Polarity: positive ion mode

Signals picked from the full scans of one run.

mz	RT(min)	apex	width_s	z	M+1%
574.536	16.25	4.1e1	9	-	-
524.516	16.25	3.9e1	5	-	-
526.530	16.25	3.8e1	8	-	-
666.682	16.25	2.9e1	11	-	-
498.513	16.25	2.8e1	4	-	-
692.700	16.25	2.5e1	4	-	-
649.501	16.25	1.5e1	4	-	-
112.516	16.25	1.2e1	4	-	-
538.532	16.26	4.8e1	7	-	-
676.681	16.26	3.7e1	4	-	-
537.524	16.26	2.9e1	7	-	-
621.607	16.26	2.8e1	4	-	-
546.508	16.26	2.7e1	8	-	-
496.489	16.26	2.7e1	5	-	-
141.986	16.26	2.7e1	4	-	-
535.501	16.26	2.3e1	8	-	-
217.110	16.26	2.1e1	11	-	-
105.957	16.26	1.6e1	4	-	-
380.343	16.26	1.3e1	5	-	-
650.656	16.27	4.8e1	9	-	-
565.553	16.27	3.8e1	20	-	-
617.578	16.27	3.6e1	9	-	-
539.536	16.27	2.7e1	6	-	-
413.280	16.27	2.1e1	5	-	-
470.477	16.27	1.4e1	7	-	-
632.611	16.28	4.5e1	5	1	55
664.676	16.28	4.1e1	14	-	-
658.630	16.28	3.8e1	6	-	-
619.611	16.28	3.2e1	5	-	-
560.524	16.28	2.9e1	16	-	-
675.656	16.28	2.6e1	6	-	-
505.452	16.28	1.4e1	6	-	-
708.741	16.28	1.4e1	5	-	-
492.461	16.28	1.0e1	5	-	-
547.509	16.29	2.8e1	3	-	-
663.466	16.29	2.1e1	6	-	-
631.607	16.29	1.9e1	4	-	-
679.698	16.29	1.9e1	4	-	-
528.548	16.29	1.8e1	3	-	-
591.571	16.30	4.1e1	15	-	-
